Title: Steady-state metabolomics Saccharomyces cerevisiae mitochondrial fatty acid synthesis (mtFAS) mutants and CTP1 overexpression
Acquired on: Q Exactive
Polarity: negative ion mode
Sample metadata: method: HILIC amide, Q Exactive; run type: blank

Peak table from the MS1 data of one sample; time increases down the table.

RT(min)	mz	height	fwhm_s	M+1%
1.82	124.056	1.4e6	11	-
1.82	167.144	1.4e6	3	-
1.82	125.055	1.2e6	6	-
1.83	106.005	1.4e6	3	-
1.83	96.009	1.9e6	4	-
1.83	151.071	9.7e5	13	-
1.83	374.245	2.7e6	3	-
1.83	106.049	1.0e6	2	-
1.84	81.046	5.4e6	4	-
1.84	186.042	3.3e6	3	-
1.84	133.057	1.7e6	4	-
1.84	317.127	1.6e6	2	-
1.84	212.077	1.4e6	3	-
1.84	206.047	1.3e6	2	-
1.84	309.122	1.2e6	2	-
1.84	242.116	1.1e6	1	-
1.84	245.079	1.1e6	4	-
1.85	123.020	3.2e6	4	-
1.85	106.046	2.9e6	2	-
1.85	101.000	1.6e6	3	-
1.85	106.047	1.5e6	3	-
1.85	118.045	1.1e6	4	-
1.85	134.040	1.7e6	3	-
1.85	183.043	1.5e6	3	-
1.85	133.045	1.0e6	4	-
1.85	239.059	9.6e5	4	-
1.86	117.021	6.1e6	2	-
1.86	82.030	5.4e6	3	-
1.86	141.021	5.4e6	2	-
1.86	121.028	5.1e6	2	-
1.86	146.056	4.4e6	3	-
1.86	118.005	4.1e6	2	-
1.86	124.015	3.6e6	3	-
1.86	135.031	3.5e6	2	-
1.86	111.020	3.2e6	7	-
1.86	174.042	3.2e6	2	-
1.86	119.037	2.9e6	2	-
1.86	145.016	2.9e6	2	-
1.86	203.058	2.6e6	13	-
1.86	102.010	2.6e6	2	-
1.86	156.032	2.5e6	2	-
1.86	119.045	2.4e6	3	-
1.86	122.056	2.3e6	2	-
1.86	120.061	2.3e6	3	-
1.86	77.014	2.3e6	3	-
1.86	133.016	2.2e6	2	-
1.86	189.042	2.2e6	2	-
1.86	185.071	2.1e6	7	-
1.86	103.018	1.8e6	1	-
1.86	121.056	1.8e6	3	-
1.86	174.031	1.7e6	9	-
1.86	140.026	1.6e6	3	-
1.86	145.040	1.6e6	4	-
1.86	210.042	1.6e6	1	-
1.86	108.034	1.4e6	2	-
1.86	134.056	1.4e6	4	-
1.86	213.053	1.4e6	2	-
1.86	207.042	1.2e6	2	-
1.86	174.050	1.2e6	4	-
1.86	145.028	1.2e6	9	-
1.86	321.121	1.1e6	2	-
1.86	170.036	1.0e6	4	-
1.86	135.044	9.6e5	3	-
1.86	108.021	5.9e6	2	-
1.86	106.045	4.9e6	4	-
1.87	223.028	2.4e6	4	-
1.88	263.165	3.3e6	3	-
1.88	255.233	3.1e6	8	-
1.88	134.895	4.7e6	1	-
1.88	283.264	2.2e6	6	-
1.88	227.202	1.2e6	5	-
1.91	249.149	1.7e6	4	-
1.91	82.030	5.1e6	1	-
1.92	136.892	1.6e6	3	-
1.92	103.018	1.2e6	2	-
1.92	101.000	1.0e6	2	-
1.92	98.036	9.6e5	2	-
1.93	143.036	6.1e6	2	-
1.93	117.021	4.9e6	2	-
1.93	121.028	3.6e6	2	-
1.93	144.044	3.0e6	2	-
1.93	132.040	2.9e6	2	-
1.93	124.015	2.5e6	2	-
1.93	118.005	2.2e6	2	-
1.93	145.016	2.1e6	2	-
1.93	171.031	2.1e6	2	-
1.93	133.016	1.9e6	2	-
1.93	142.016	1.2e6	2	-
1.93	121.016	9.7e5	2	-
1.93	131.041	2.5e6	2	-
1.94	141.021	3.1e6	2	-
1.94	130.029	1.5e6	2	-
1.94	160.076	1.1e6	2	-
1.95	447.134	9.5e5	4	-
1.96	82.030	6.6e6	2	-
1.96	136.892	2.3e6	1	-
1.96	152.002	1.4e6	3	-
1.96	135.971	1.4e6	5	-
1.96	110.000	1.0e6	2	-
1.96	108.021	4.0e6	2	-
1.96	117.021	4.0e6	1	-
1.96	124.015	2.0e6	1	-
1.96	106.037	1.7e6	6	-
1.97	82.041	6.3e6	2	-
1.97	141.021	4.4e6	1	-
1.97	148.063	3.5e6	3	-
1.97	208.063	2.8e6	1	-
1.97	94.041	2.3e6	2	-
1.97	187.082	1.9e6	2	-
1.97	180.032	1.7e6	2	-
1.97	139.052	1.7e6	6	-
1.97	110.044	1.6e6	2	-
1.97	317.127	1.5e6	6	-
1.97	256.095	1.4e6	2	-
1.97	136.015	1.4e6	2	-
1.97	234.078	1.1e6	10	-
1.97	160.015	1.1e6	2	-
1.97	198.086	1.1e6	2	-
1.97	330.122	1.0e6	6	-
1.97	126.031	1.0e6	2	-
1.97	302.116	1.0e6	2	-
1.97	147.076	9.8e5	16	-
1.97	134.047	9.6e5	7	-
1.97	190.082	9.4e5	6	-
1.97	269.079	9.4e5	2	-
1.97	97.041	2.8e6	8	-
1.97	149.036	1.9e6	2	-
1.97	168.057	1.3e6	7	-
1.97	309.122	1.3e6	2	-
1.97	321.121	1.1e6	5	-
1.97	285.110	9.5e5	10	-
1.98	82.041	5.2e6	1	-
1.99	121.028	5.2e6	2	-
1.99	124.015	5.0e6	2	-
1.99	118.005	4.5e6	2	-
1.99	144.044	4.3e6	3	-
1.99	135.031	3.9e6	2	-
1.99	145.016	3.7e6	2	-
1.99	102.010	3.6e6	2	-
1.99	144.021	3.6e6	2	-
1.99	174.042	3.3e6	2	-
1.99	186.042	3.2e6	2	-
1.99	133.016	3.1e6	1	-
1.99	171.031	3.0e6	1	-
1.99	156.032	2.8e6	2	-
1.99	167.036	2.4e6	1	-
1.99	168.032	2.3e6	2	-
1.99	94.005	1.9e6	2	-
1.99	183.031	1.7e6	3	-
1.99	169.040	1.6e6	4	-
1.99	128.026	1.6e6	3	-
1.99	183.042	1.5e6	3	-
1.99	80.002	1.3e6	1	-
1.99	248.069	1.3e6	4	-
1.99	121.005	1.2e6	8	-
1.99	145.028	1.1e6	6	-
1.99	212.077	1.1e6	6	-
1.99	132.032	1.0e6	2	-
1.99	106.078	9.3e5	3	-
2.00	103.031	1.8e6	3	-
2.00	194.047	1.7e6	2	-
2.00	114.010	1.7e6	3	-
2.00	175.026	1.6e6	4	-
2.00	221.058	1.6e6	2	-
2.00	140.026	1.6e6	2	-
2.00	134.056	1.5e6	7	-
2.00	95.062	1.2e6	7	-
2.00	184.071	1.1e6	6	-
2.00	108.034	1.1e6	2	-
2.00	101.000	1.4e6	2	-
2.01	108.021	6.4e6	2	-
2.01	81.046	4.3e6	4	-
2.01	129.034	2.0e6	7	-
2.01	97.005	2.0e6	2	-
2.01	92.014	1.4e6	9	-
2.01	135.040	1.4e6	5	-
2.01	137.060	1.2e6	3	-
2.01	92.029	1.2e6	4	-
2.01	174.087	1.1e6	7	-
2.01	125.055	1.1e6	18	-
2.01	108.048	9.6e5	3	-
2.01	106.045	5.2e6	4	-
2.01	77.014	2.2e6	7	-
2.01	105.034	1.2e6	8	-
2.01	174.050	9.4e5	3	-
2.01	293.176	2.2e6	4	-
2.01	238.110	1.5e6	5	-
2.01	204.078	1.0e6	12	-
2.02	213.053	1.4e6	4	-
2.02	154.029	1.0e6	3	-
2.03	117.021	6.1e6	1	-
2.03	132.021	3.8e6	3	-
2.03	131.045	3.8e6	9	-
2.03	118.005	3.5e6	1	-
2.03	145.016	2.9e6	1	-
2.03	198.042	2.3e6	1	-
2.03	130.029	2.0e6	5	-
2.03	164.066	1.2e6	7	-
2.03	157.016	1.2e6	3	-
2.03	82.041	5.5e6	2	-
